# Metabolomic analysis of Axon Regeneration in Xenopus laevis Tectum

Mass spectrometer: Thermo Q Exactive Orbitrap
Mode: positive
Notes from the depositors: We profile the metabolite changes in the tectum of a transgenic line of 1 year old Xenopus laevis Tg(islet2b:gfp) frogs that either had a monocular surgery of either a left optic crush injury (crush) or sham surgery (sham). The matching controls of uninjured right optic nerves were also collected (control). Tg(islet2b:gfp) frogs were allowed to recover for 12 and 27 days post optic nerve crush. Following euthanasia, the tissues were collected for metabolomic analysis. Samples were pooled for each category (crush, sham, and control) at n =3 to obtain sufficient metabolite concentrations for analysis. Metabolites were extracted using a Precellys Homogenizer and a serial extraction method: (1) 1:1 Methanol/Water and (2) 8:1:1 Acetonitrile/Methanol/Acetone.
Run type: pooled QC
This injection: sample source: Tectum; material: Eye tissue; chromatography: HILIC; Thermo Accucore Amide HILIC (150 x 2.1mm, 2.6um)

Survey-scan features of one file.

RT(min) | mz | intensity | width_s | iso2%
0.69 | 160.133 | 2.9e5 | 3 | -
0.69 | 277.104 | 2.9e5 | 3 | -
0.69 | 158.154 | 2.9e5 | 3 | -
0.69 | 387.086 | 2.9e5 | 6 | -
0.69 | 400.305 | 2.9e5 | 3 | -
0.69 | 449.286 | 2.8e5 | 3 | -
0.69 | 481.260 | 2.7e5 | 3 | -
0.69 | 258.278 | 2.6e5 | 3 | -
0.69 | 371.091 | 2.6e5 | 4 | -
0.69 | 374.340 | 2.5e5 | 3 | -
0.69 | 625.390 | 2.5e5 | 3 | -
0.69 | 796.540 | 2.5e5 | 3 | -
0.69 | 71.082 | 2.5e5 | 4 | -
0.69 | 460.310 | 2.5e5 | 3 | -
0.69 | 659.351 | 2.2e5 | 4 | -
0.69 | 483.247 | 2.2e5 | 3 | -
0.69 | 129.138 | 2.1e5 | 3 | -
0.69 | 101.108 | 2.1e5 | 5 | -
0.69 | 91.054 | 2.1e5 | 3 | -
0.69 | 499.221 | 2.1e5 | 4 | -
0.69 | 271.274 | 2.1e5 | 8 | -
0.69 | 405.052 | 2.1e5 | 5 | -
0.69 | 280.190 | 2.0e5 | 3 | -
0.69 | 677.322 | 2.0e5 | 3 | -
0.69 | 299.305 | 2.0e5 | 3 | -
0.69 | 608.383 | 1.9e5 | 3 | -
0.69 | 81.988 | 1.9e5 | 5 | -
0.69 | 368.288 | 1.9e5 | 3 | -
0.69 | 594.375 | 1.9e5 | 3 | -
0.69 | 326.253 | 1.9e5 | 4 | -
0.69 | 228.232 | 1.9e5 | 3 | -
0.69 | 525.287 | 1.9e5 | 3 | -
0.69 | 638.401 | 1.8e5 | 5 | -
0.69 | 331.208 | 1.8e5 | 3 | -
0.69 | 90.092 | 1.8e5 | 6 | -
0.69 | 526.430 | 1.8e5 | 4 | -
0.69 | 254.284 | 1.8e5 | 5 | -
0.69 | 169.169 | 1.8e5 | 10 | -
0.69 | 495.089 | 1.8e5 | 12 | -
0.69 | 206.102 | 1.7e5 | 4 | -
0.69 | 342.211 | 1.6e5 | 9 | -
0.69 | 439.221 | 1.6e5 | 3 | -
0.69 | 874.525 | 1.6e5 | 10 | -
0.69 | 108.081 | 1.6e5 | 15 | -
0.69 | 276.268 | 1.5e5 | 5 | -
0.69 | 556.440 | 1.4e5 | 6 | -
0.69 | 789.336 | 1.4e5 | 6 | -
0.69 | 669.417 | 1.4e5 | 4 | -
0.69 | 283.174 | 1.4e5 | 4 | -
0.69 | 604.440 | 1.3e5 | 6 | -
0.69 | 468.388 | 1.3e5 | 4 | -
0.69 | 652.410 | 1.3e5 | 4 | -
0.69 | 291.215 | 1.3e5 | 5 | -
0.69 | 703.377 | 1.3e5 | 5 | -
0.69 | 830.500 | 1.3e5 | 4 | -
0.69 | 106.086 | 1.2e5 | 4 | -
0.69 | 430.263 | 1.2e5 | 9 | -
0.69 | 340.257 | 1.2e5 | 15 | -
0.69 | 474.290 | 1.1e5 | 4 | -
0.69 | 550.627 | 1.1e5 | 4 | -
0.69 | 67.818 | 1.1e5 | 4 | -
0.69 | 97.040 | 1.1e5 | 6 | -
0.69 | 354.284 | 1.1e5 | 3 | -
0.69 | 389.176 | 1.0e5 | 5 | -
0.69 | 334.286 | 1.0e5 | 5 | -
0.69 | 424.362 | 1.0e5 | 7 | -
0.69 | 600.466 | 1.0e5 | 6 | -
0.69 | 408.367 | 1.0e5 | 5 | -
0.69 | 200.237 | 1.0e5 | 14 | -
0.69 | 332.270 | 1.0e5 | 15 | -
0.69 | 573.296 | 9.7e4 | 6 | -
0.69 | 386.237 | 9.7e4 | 7 | -
0.69 | 546.399 | 9.5e4 | 6 | -
0.69 | 72.710 | 9.3e4 | 4 | -
0.69 | 614.482 | 9.3e4 | 13 | -
0.69 | 452.393 | 8.9e4 | 9 | -
0.69 | 87.703 | 8.8e4 | 5 | -
0.69 | 840.565 | 8.5e4 | 7 | -
0.69 | 286.310 | 8.4e4 | 4 | -
0.69 | 87.705 | 8.2e4 | 5 | -
0.69 | 394.322 | 8.2e4 | 10 | -
0.69 | 155.154 | 8.2e4 | 4 | -
0.69 | 460.275 | 7.9e4 | 13 | -
0.69 | 502.372 | 7.8e4 | 7 | -
0.69 | 87.704 | 7.6e4 | 5 | -
0.71 | 421.316 | 6.8e5 | 4 | -
0.71 | 393.285 | 6.1e5 | 3 | -
0.71 | 239.148 | 2.9e5 | 3 | -
0.71 | 708.509 | 2.4e5 | 3 | -
0.71 | 680.478 | 1.4e5 | 3 | -
0.71 | 114.066 | 7.9e4 | 4 | -
0.71 | 252.143 | 7.8e4 | 16 | -
0.71 | 209.201 | 6.2e4 | 14 | -
0.71 | 696.436 | 5.2e4 | 8 | -
0.81 | 205.079 | 1.5e6 | 5 | -
0.85 | 83.061 | 1.2e6 | 3 | -
0.85 | 79.990 | 7.3e5 | 3 | -
0.88 | 87.100 | 1.4e6 | 3 | -
0.88 | 95.061 | 1.4e6 | 3 | -
0.88 | 81.045 | 1.0e6 | 3 | -
